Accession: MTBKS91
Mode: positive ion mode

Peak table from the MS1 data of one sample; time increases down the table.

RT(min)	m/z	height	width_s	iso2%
8.60	169.977	1.2e5	35	-
8.61	143.040	2.3e5	13	-
8.63	139.018	1.8e5	10	-
8.63	122.096	1.6e5	25	-
8.63	154.990	1.5e5	29	-
8.63	167.013	1.4e5	12	-
8.63	158.003	1.1e5	8	-
8.63	381.251	3.0e4	7	-
8.63	181.065	3.0e4	8	-
8.65	181.122	1.4e5	5	-
8.69	274.274	5.3e4	8	-
8.69	384.395	2.9e4	12	-
8.71	143.040	2.1e5	6	-
8.73	102.034	1.8e5	9	-
8.78	143.040	2.3e5	11	-
8.80	139.018	1.7e5	12	-
8.80	154.990	1.5e5	41	-
8.80	469.309	3.5e4	12	-
8.80	697.319	2.7e4	24	6
8.82	182.985	6.0e4	72	-
8.82	211.169	4.2e4	12	-
8.84	158.154	2.8e5	3	-
8.84	250.178	2.7e5	14	-
8.84	266.152	2.6e5	14	6
8.84	175.148	6.6e4	12	-
8.86	193.159	4.9e4	12	-
8.87	159.157	8.4e4	3	-
8.87	110.020	6.6e4	86	-
8.89	122.096	1.6e5	7	-
8.93	102.034	2.0e5	6	-
8.94	130.159	6.3e4	134	-
8.94	291.195	5.3e4	9	-
9.00	249.206	2.6e5	10	-
9.00	102.034	2.0e5	7	-
9.00	122.096	1.8e5	19	-
9.00	266.233	9.7e4	10	-
9.00	271.188	7.5e4	9	-
9.04	279.093	1.0e5	11	-
9.05	102.034	1.9e5	21	-
9.05	118.086	9.9e4	14	-
9.07	143.040	2.0e5	6	-
9.07	278.152	3.1e4	7	-
9.09	102.034	1.7e5	8	-
9.09	240.196	4.8e4	8	-
9.11	139.018	1.6e5	6	-
9.13	322.238	8.0e4	8	-
9.13	113.964	5.1e4	55	-
9.13	287.091	3.8e4	7	-
9.13	378.204	3.4e4	8	-
9.15	143.040	2.2e5	14	-
9.15	118.086	1.0e5	24	-
9.19	822.448	5.6e4	13	9
9.19	172.169	3.0e4	9	-
9.22	169.977	1.2e5	31	-
9.22	288.290	6.3e4	9	-
9.24	158.003	1.0e5	52	-
9.28	110.020	6.8e4	19	-
9.33	298.274	5.3e4	8	-
9.34	102.034	2.0e5	8	-
9.34	143.040	2.0e5	8	-
9.34	230.248	9.3e4	9	-
9.34	280.263	4.0e4	9	-
9.36	219.174	6.6e4	8	-
9.36	228.268	4.7e4	9	-
9.38	253.082	3.8e4	6	-
9.43	139.018	1.7e5	8	-
9.43	418.223	1.4e5	7	2
9.43	167.013	1.4e5	41	-
9.43	404.207	1.3e5	7	-
9.43	432.238	8.4e4	6	-
9.43	409.162	7.6e4	7	-
9.48	102.034	2.0e5	13	-
9.50	122.096	2.1e5	8	-
9.50	299.306	2.6e4	8	-
9.52	113.964	4.7e4	217	-
9.55	143.040	2.0e5	29	-
9.55	172.169	4.1e4	8	-
9.59	122.096	2.1e5	5	-
9.59	118.086	9.9e4	9	-
9.61	102.034	1.9e5	3	-
9.63	139.018	1.7e5	25	-
9.63	149.023	8.5e4	23	-
9.63	136.022	2.6e4	384	-
9.67	118.086	1.0e5	11	-
9.67	318.308	2.7e4	8	-
9.68	102.034	2.0e5	8	-
9.68	300.290	1.4e5	9	-
9.68	282.279	1.2e5	9	-
9.68	110.020	7.3e4	15	-
9.68	223.096	3.3e4	10	-
9.72	198.185	2.2e5	31	-
9.72	169.977	1.2e5	19	-
9.77	171.149	8.4e4	137	-
9.79	110.020	6.4e4	6	-
9.81	254.211	5.5e4	8	-
9.81	292.167	3.5e4	8	-
9.83	122.096	2.3e5	7	-
9.88	122.096	2.3e5	4	-
9.88	118.086	1.0e5	10	-
9.88	476.277	5.5e4	7	-
9.90	110.020	6.9e4	9	-
9.92	122.096	2.3e5	4	-
9.92	468.308	2.7e4	8	-
9.94	519.327	4.6e4	7	-
9.96	122.096	2.2e5	8	-
9.96	102.034	1.9e5	10	-
9.96	158.003	9.5e4	19	-
9.98	143.040	1.7e5	9	-
9.99	110.020	7.4e4	20	-
10.09	122.096	2.5e5	5	-
10.09	518.324	1.9e5	8	-
10.09	139.018	1.6e5	6	-
10.09	118.086	9.5e4	9	-
10.11	167.013	1.4e5	63	-
10.13	559.123	5.0e4	7	5
10.17	122.096	2.4e5	5	-
10.25	102.034	1.9e5	13	-
10.25	681.324	1.6e5	16	4
10.25	665.350	8.8e4	13	6
10.25	660.395	6.2e4	16	6
10.25	463.305	4.8e4	14	-
10.27	122.096	2.6e5	8	-
10.29	316.321	2.7e4	16	-
10.30	288.253	1.2e5	7	-
10.32	437.193	2.5e5	7	2
10.32	460.269	2.1e5	8	2
10.32	119.085	5.1e4	7	-
10.32	368.264	5.0e4	8	-
10.32	281.138	2.7e4	6	-
10.35	122.096	2.7e5	11	-
10.35	139.018	1.8e5	8	-
10.35	154.990	1.6e5	16	-
10.35	169.977	1.2e5	27	-
10.35	256.227	4.3e4	13	-
10.35	302.305	3.1e4	10	-
10.43	102.034	1.8e5	4	-
10.43	693.324	4.9e4	11	6
10.43	677.350	3.1e4	11	-
10.44	337.274	7.1e4	8	-
10.48	158.154	1.1e5	23	-
10.52	327.337	1.2e5	11	-
10.54	102.034	1.9e5	4	-
10.54	487.305	2.7e4	8	-
10.55	705.324	1.1e5	9	5
10.55	689.350	9.8e4	7	6
10.57	102.034	1.7e5	8	-
10.59	387.162	7.2e4	9	4
10.59	341.251	4.4e4	88	-
10.59	403.135	3.5e4	9	-
10.61	199.169	4.3e4	10	-
10.66	122.096	2.7e5	14	-
10.66	118.086	9.6e4	9	-
10.68	452.241	1.3e5	7	-
10.68	412.209	9.0e4	9	-
10.68	558.295	7.3e4	6	5
10.68	542.322	4.9e4	6	-
10.72	304.300	5.5e4	10	-
10.72	352.321	5.4e4	13	-
10.73	408.287	6.1e4	14	5
10.75	167.013	1.4e5	14	-
10.75	392.313	4.5e4	14	-
10.77	158.154	1.2e5	16	-
10.77	169.977	1.1e5	13	-
10.77	270.316	4.8e4	11	-
10.77	663.314	4.3e4	12	-
10.81	494.324	3.7e4	8	-
10.83	553.277	3.5e4	7	-
10.86	167.013	1.4e5	5	-
10.88	139.018	1.7e5	20	-
10.88	158.154	1.6e5	16	-
10.91	163.133	1.1e5	4	-
10.91	354.273	9.7e4	10	-
10.91	354.268	3.5e4	14	-
10.91	355.299	2.6e4	10	-
10.93	354.304	5.0e4	10	8
10.95	154.990	1.5e5	10	-
10.95	352.357	3.7e4	11	-
10.96	356.229	3.8e4	11	-
10.98	163.133	1.2e5	8	-
10.98	382.316	1.2e5	9	-
11.00	354.306	3.8e4	9	-
11.00	111.039	2.7e4	120	-
11.01	313.274	2.8e4	8	-
11.04	143.040	1.3e5	13	-
11.08	534.296	1.5e5	7	4
11.08	405.225	2.7e4	7	-
11.09	518.322	8.6e4	7	-
11.11	198.185	2.3e5	114	-
11.11	102.034	1.9e5	18	-
11.11	139.018	1.7e5	8	-
11.11	154.990	1.5e5	5	-
11.11	158.154	1.2e5	5	-
11.11	118.086	8.9e4	5	-
11.11	110.020	7.8e4	56	-
11.13	169.977	1.1e5	40	-
11.13	100.076	8.9e4	19	-
11.16	480.309	9.8e4	7	2
11.16	339.289	2.8e4	7	-
11.18	143.040	1.2e5	4	-
11.18	602.178	3.3e4	10	-
